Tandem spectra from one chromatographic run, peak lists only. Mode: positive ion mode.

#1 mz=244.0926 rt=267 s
95.0519|88
105.0367|598
107.0872|70
133.0186|74
149.0610|74
160.9950|167
179.0065|222
181.0459|54
197.0170|865
198.0233|70
215.0289|999
216.0327|119
233.0386|64

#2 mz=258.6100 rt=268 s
95.0517|63
105.0365|999
106.0404|140
160.9969|70
163.0796|329
164.0831|47
179.0061|171
197.0170|272
215.0283|452
216.0314|59

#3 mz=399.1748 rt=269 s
99.0467|65
105.0366|221
145.0534|47
149.0634|999
150.0674|108
233.1097|43

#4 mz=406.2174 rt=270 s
79.0572|69
91.0562|46
93.0724|45
95.0526|76
105.0360|219
107.0885|82
121.0676|48
121.1051|79
125.0991|97
131.0887|267
149.0625|147
149.0997|999
150.1029|103
167.1129|121
179.0065|47
183.1041|48
197.0167|65
209.1210|66
215.0268|62
257.0539|90
267.0562|47
269.1049|55
295.0997|43
309.1702|49
403.2167|55

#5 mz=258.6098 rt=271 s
95.0523|62
105.0364|999
106.0400|103
160.9953|96
163.0797|352
164.0826|58
179.0060|220
197.0172|393
211.0340|44
215.0282|586
216.0310|46

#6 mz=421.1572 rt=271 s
105.0368|704
106.0381|114
125.0992|103
139.1160|71
147.0478|352
149.0639|621
150.0653|72
160.9927|105
163.0799|292
179.0059|84
180.9928|133
191.0730|225
192.0938|210
197.0169|325
209.0790|141
215.0301|402
232.1337|75
253.0218|156
258.1062|398
261.1156|125
295.0922|251
303.1596|90
305.1045|110
311.0638|379
313.1016|411
419.2182|128
419.2535|330
421.1581|999

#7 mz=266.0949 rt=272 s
77.0402|57
81.0365|74
95.0516|73
105.0367|999
106.0395|72
130.9817|125
132.9768|50
136.9726|45
146.9763|48
148.9932|169
150.9885|782
151.9896|60
163.0796|116
167.0045|58
169.0001|416
170.0012|46
182.9770|46
187.0091|45
191.0205|120
194.9781|53
207.0351|48
209.0316|359
210.0334|46
212.9892|125
231.0012|55
235.0115|69
253.0212|256

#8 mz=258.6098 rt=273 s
95.0523|54
105.0365|999
106.0405|82
160.9955|95
163.0798|329
179.0065|240
197.0175|441
198.0207|41
211.0329|47
215.0282|681
216.0321|63
233.0389|42

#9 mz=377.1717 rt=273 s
105.0364|322
160.9952|47
163.0797|45
179.0069|116
191.0647|58
197.0175|223
209.0747|81
215.0281|385
258.1085|999
259.1104|51
295.0928|178
313.1039|264

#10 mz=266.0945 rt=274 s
77.0428|77
91.0582|60
105.0370|999
105.0731|64
130.9815|181
137.0019|69
148.9943|200
149.0628|59
150.9876|961
151.9883|133
163.0792|76
164.9876|55
166.9989|58
168.9986|352
182.9776|60
187.0092|67
191.0213|107
192.0204|55
197.0155|88
200.9921|83
209.0310|339
210.0350|67
212.9569|71
212.9890|212
215.0264|128
227.0394|55
231.0032|99
253.0214|349

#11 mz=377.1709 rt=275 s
105.0362|359
149.0639|62
157.0568|44
160.9951|103
163.0795|42
177.0711|52
179.0065|205
191.0640|106
197.0176|502
197.0885|155
206.0936|52
209.0730|171
215.0278|734
216.0311|66
233.0387|46
255.0606|52
258.1078|999
259.1092|64
277.0819|55
295.0927|327
313.1032|311
314.1082|47

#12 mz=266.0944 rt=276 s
95.0521|74
105.0365|596
106.0384|52
130.9820|63
132.9768|64
137.0045|79
146.9770|51
148.9931|183
150.9881|999
151.9892|71
163.0781|70
167.0016|75
168.9984|457
170.0007|49
171.0002|50
172.9962|54
182.9791|57
187.0087|85
191.0174|88
194.9786|104
197.0149|50
200.9878|50
207.0360|82
209.0316|244
210.0327|50
212.9892|382
231.0003|128
253.0232|257

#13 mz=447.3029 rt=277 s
105.0359|54
117.0930|13
123.0468|11
123.0831|21
125.0999|13
135.0843|9
149.0634|27
149.0945|9
163.0799|128
171.1065|13
187.0997|12
189.1168|23
197.0201|14
215.0299|24
219.1028|9
227.1350|66
239.1349|33
243.1263|12
245.1425|13
258.1057|9
261.1161|19
295.0953|18
313.1050|19
335.1928|11
337.1043|8
413.2125|12
445.2863|13
447.3036|999

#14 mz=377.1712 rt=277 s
105.0362|224
145.0741|106
160.9954|97
179.0066|236
191.0643|105
197.0173|418
197.0882|223
206.0937|127
209.0739|111
215.0281|676
216.0315|53
233.0385|50
255.0604|47
258.1082|999
259.1114|50
277.0814|96
295.0930|534
296.0956|72
313.1037|312

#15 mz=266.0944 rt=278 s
81.0353|60
95.0515|54
105.0360|428
126.9880|62
130.9824|48
132.9768|58
134.9920|55
146.9758|44
148.9920|110
150.9884|999
151.9904|85
163.0806|105
167.0032|73
168.9987|568
170.0017|43
187.0086|70
191.0185|91
194.9770|69
200.9896|44
205.0202|53
207.0373|67
209.0308|254
212.9908|390
231.0011|119
235.0124|48
253.0220|399

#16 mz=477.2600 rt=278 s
105.0364|192
117.0940|99
163.0797|999
164.0831|118
239.1339|332
240.1374|48

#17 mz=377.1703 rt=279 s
105.0360|324
145.0738|112
154.0790|49
160.9950|135
173.0520|48
179.0058|298
191.0634|136
197.0165|588
197.0876|260
198.0205|41
206.0932|144
209.0733|158
215.0275|962
216.0305|79
233.0387|65
255.0608|60
258.1074|999
259.1104|48
277.0805|108
295.0920|645
296.0961|83
313.1028|353
314.1071|49

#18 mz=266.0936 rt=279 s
77.0409|96
95.0513|154
105.0373|639
106.0431|79
130.9809|70
146.9789|78
148.9910|166
150.9878|999
151.9897|54
160.9940|47
163.0778|90
164.9652|64
167.0019|61
168.9987|593
187.0087|77
191.0187|92
194.9769|103
197.0161|68
204.9744|59
205.0198|70
207.0352|120
209.0299|383
212.9893|364
213.9942|72
215.0260|138
230.9958|64
235.0133|51
253.0214|294

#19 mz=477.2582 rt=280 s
105.0359|173
117.0924|81
163.0790|999
164.0818|96
239.1334|308
240.1361|55
261.1169|57

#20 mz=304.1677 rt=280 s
95.0495|65
95.0874|86
105.0357|340
112.9947|70
149.0603|68
160.9939|92
173.0533|57
179.0058|232
189.0473|135
191.0625|167
197.0161|536
199.0708|59
209.0740|78
211.0710|69
213.0849|92
215.0275|999
217.0776|59
225.0897|56
229.0806|84
231.0935|229
233.0388|107
247.0896|281
251.1008|93
269.1101|361
271.1263|110
287.1217|551
288.1230|66
295.0937|68

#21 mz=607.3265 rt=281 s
247.0910|43
261.1144|64
262.1186|52
269.1131|58
287.1245|112
351.1904|120
365.1450|118
366.1469|127
369.2021|439
370.2058|84
387.2129|999
388.2160|212
607.3299|77

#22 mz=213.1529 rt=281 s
77.0412|78
79.0570|52
93.0724|65
95.0510|116
95.0880|43
105.0365|999
106.0390|85
149.0623|446
150.0668|59

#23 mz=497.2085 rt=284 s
117.0721|50
175.1153|52
259.0996|70
261.1145|999
262.1177|122
377.1642|103
437.1858|139
438.1902|44
497.2066|165

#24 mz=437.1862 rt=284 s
105.0355|82
131.0880|55
147.0450|49
149.0626|84
163.0769|44
175.1155|82
215.0284|48
317.1453|55
377.1642|170
378.1661|43
417.2687|128
435.1711|999
435.2795|940
437.1844|303

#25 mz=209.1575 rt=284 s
77.0410|81
95.0515|104
105.0359|999
106.0408|46
149.0626|487

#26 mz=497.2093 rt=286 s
117.0726|67
175.1156|85
259.0986|154
261.1146|999
262.1170|104
317.1406|73
377.1635|145
437.1852|177
438.1885|45
497.2083|199

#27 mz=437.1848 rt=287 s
133.1037|49
175.1152|175
235.1373|308
236.1409|55
317.1416|87
377.1634|215
378.1672|47
435.1704|999
437.1812|114

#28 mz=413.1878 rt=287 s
83.0874|44
95.0501|60
97.1034|117
105.0356|213
107.0862|44
113.0621|77
117.0707|58
123.0826|44
125.0990|173
131.0877|101
133.1033|80
143.1097|44
147.0839|40
149.0625|999
150.0651|72
157.1022|54
171.1056|55
175.1134|163
189.1144|105
197.0168|53
215.0283|57
227.1320|97
235.1357|155
259.0970|59
261.1136|49
285.0666|43
295.0988|60
296.1054|54

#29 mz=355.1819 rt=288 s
91.0565|164
95.0489|122
105.0360|133
105.0718|218
117.0699|143
129.0730|167
131.0869|332
132.0920|106
133.1030|423
142.0810|330
145.0665|221
147.0841|116
147.1208|134
157.1048|172
163.0785|161
175.1149|999
176.1192|215
197.0168|98
209.0547|80
215.0272|176
221.1216|94
227.0609|121
235.1372|859
236.1393|107
245.0725|571
246.0751|83
263.0855|521
319.1122|153

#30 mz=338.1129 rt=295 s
97.0662|274
105.0340|955
135.0820|318
163.0775|350
179.0063|297
197.0164|754
215.0281|999
216.0269|230
247.0878|250
253.0211|242
285.0678|466
285.1033|379
336.1890|230
336.2255|230
338.1165|792

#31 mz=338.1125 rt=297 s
81.0715|212
105.0344|305
105.0735|117
133.1014|120
149.0619|150
179.0041|134
195.1004|128
197.0154|233
199.1037|125
201.0952|158
213.1649|144
215.0272|404
215.0627|141
229.0755|117
247.0932|183
253.0169|149
267.0583|168
285.1050|200
307.0975|240
318.2508|158
336.1949|215
336.2508|165
338.1150|999

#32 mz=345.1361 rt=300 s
95.0872|64
105.0349|999
106.0389|71
135.0462|165
149.0625|145
163.0785|803
164.0811|85
179.0720|214
197.0146|50
345.1349|209

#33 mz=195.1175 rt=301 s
82.9908|999
91.0552|72
105.0358|52
107.0508|117
135.0460|318

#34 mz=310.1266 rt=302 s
71.0136|127
95.0872|44
100.0242|102
105.0349|98
116.0173|324
118.0335|175
123.0828|48
149.0620|50
165.0947|95
166.9581|999
168.9545|60
179.0044|42
184.9685|85
205.1260|54
215.0276|64

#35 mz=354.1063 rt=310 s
105.0347|753
131.0854|266
147.1171|266
149.0602|368
160.9908|262
163.0793|365
173.1335|327
179.0023|487
189.1141|269
197.0142|999
215.0262|862
267.1244|614
351.2219|327
352.2229|552
354.1038|382

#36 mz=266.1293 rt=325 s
89.0242|117
110.9758|179
114.0091|248
126.0079|102
126.9702|172
128.9868|212
131.0380|98
140.0055|203
144.9813|210
146.9977|175
147.0351|85
149.0497|263
161.0503|91
162.9927|251
165.0081|148
167.0595|204
172.9767|136
181.0021|83
183.0328|116
190.9858|199
201.0453|398
207.0547|100
208.9986|272
219.0551|999
221.0692|99
225.0662|135
227.0073|98
237.0656|921

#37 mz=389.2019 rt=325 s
114.0084|188
126.0087|171
140.0061|999
149.0117|333
154.0035|839
163.0092|810
172.9758|105
182.0349|434
190.9871|214
191.0409|239
201.0446|205
208.9974|303
210.0662|373
219.0557|690
225.0664|102
227.0073|126
237.0652|643
238.0977|165
247.0505|208
265.0599|429
266.1280|146
283.0706|203
288.9882|218
303.1127|250
306.9980|480
321.1231|650
345.0500|246
363.0616|368

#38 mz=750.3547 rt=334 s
95.0488|114
143.0873|98
157.1004|68
169.1004|90
171.1186|59
195.1169|267
199.1093|55
209.1347|60
211.1469|125
235.1463|93
253.1593|818
254.1625|105
271.1679|139
313.1805|630
314.1841|157
331.1923|60
373.2042|171
391.2140|73
433.2228|87
455.2061|69
493.2443|95
515.2262|134
553.2674|76
575.2449|273
613.2805|55
635.2672|566
695.2873|999
696.2894|85

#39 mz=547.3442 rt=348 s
125.0957|48
233.0791|146
261.1090|82
337.1042|999
337.2263|48
338.1048|171
545.3430|197
547.3434|978

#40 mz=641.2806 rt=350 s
153.0939|37
155.0306|63
189.1118|53
227.1268|596
228.1299|58
245.0682|88
263.0786|227
301.0947|123
319.1037|35
324.1392|74
337.1042|174
338.1057|43
397.1547|44
415.1609|106
453.1768|861
454.1826|187
455.1830|46
471.1863|476
472.1909|120
623.2766|36
641.2820|999

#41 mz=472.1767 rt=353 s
93.0700|63
95.0506|60
98.9757|98
105.0326|164
108.0899|56
116.9872|82
117.0715|119
119.0837|63
125.0955|83
129.0701|101
143.0836|54
149.0584|117
151.0719|65
159.0428|89
163.0735|124
169.1029|76
179.0434|57
195.0162|106
211.1455|69
213.1234|61
215.0193|120
220.0885|69
232.0913|120
233.0778|184
241.0987|58
261.1082|999
262.1091|166
271.1129|58

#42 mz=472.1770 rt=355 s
93.0695|55
95.0494|67
98.9757|119
105.0335|69
107.0859|75
109.0997|58
117.0720|54
119.0852|57
121.1001|49
125.0605|49
129.0711|46
135.0782|47
135.1172|52
145.1010|49
163.0741|120
165.0894|51
181.0851|57
183.1131|50
195.0096|50
203.0588|50
215.0222|58
233.0779|360
261.1094|999
262.1100|163
323.1954|56
351.1859|48
369.1914|76
387.2114|49

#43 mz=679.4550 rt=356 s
199.1476|14
335.2191|13
337.1032|151
338.1053|35
363.1160|32
364.1240|16
365.1347|300
366.1392|70
367.2105|24
677.3887|13
677.4307|15
679.4562|999

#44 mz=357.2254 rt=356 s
83.0867|120
105.0336|981
107.0506|53
109.0670|58
121.0276|999
122.0304|54
133.0642|70
149.0600|108
149.0937|65
161.0623|85
163.0755|859
179.0687|770
180.0745|71
355.2789|78

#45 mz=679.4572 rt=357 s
199.1491|13
337.1037|116
338.1062|23
363.1177|38
365.0721|10
365.1353|245
365.2289|20
366.1373|57
367.2108|33
677.3765|13
677.4466|20
679.4568|999

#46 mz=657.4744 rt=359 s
117.0909|85
125.0957|60
149.0602|80
189.1116|65
227.1269|164
334.0985|45
337.1030|626
338.1067|998
339.1088|999
340.1115|602
341.1120|56
397.2207|51
415.2307|46
469.0449|199
469.2378|74
619.2206|229
620.2300|59

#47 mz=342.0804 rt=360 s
95.0489|56
105.0333|999
106.0358|82
149.0592|599
150.0620|65
150.9829|190
163.0743|88
168.9941|107
176.9988|44
194.9732|47
195.0092|75
212.9832|153
230.9943|68
238.9987|194
265.0107|54
283.0243|213

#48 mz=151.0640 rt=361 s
77.0389|254
95.0489|323
105.0345|999
106.0377|155
149.0589|184

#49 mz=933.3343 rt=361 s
469.0445|86
619.2206|999
620.2238|353
621.2222|108
637.2308|118

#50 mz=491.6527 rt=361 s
105.0330|403
149.0589|639
150.0623|62
197.0108|69
215.0217|125
267.0521|60
285.0624|95
334.0944|999
335.0970|126
371.0780|128
389.0882|104
475.1031|293
476.1068|90

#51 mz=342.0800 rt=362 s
95.0490|57
105.0331|999
106.0360|63
149.0589|621
150.0623|53
150.9833|190
163.0743|84
168.9941|85
176.9981|49
194.9728|48
195.0091|100
212.9833|175
220.9883|47
230.9936|58
238.9982|205
265.0119|43
283.0243|196

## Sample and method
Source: Homo sapiens
Acquired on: maXis
Preparation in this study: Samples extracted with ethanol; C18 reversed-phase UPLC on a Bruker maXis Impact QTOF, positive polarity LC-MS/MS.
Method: C18 RP-UPLC maXis Impact positive mode
Clinical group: healthy late preterm infant
Material: oral cavity swab
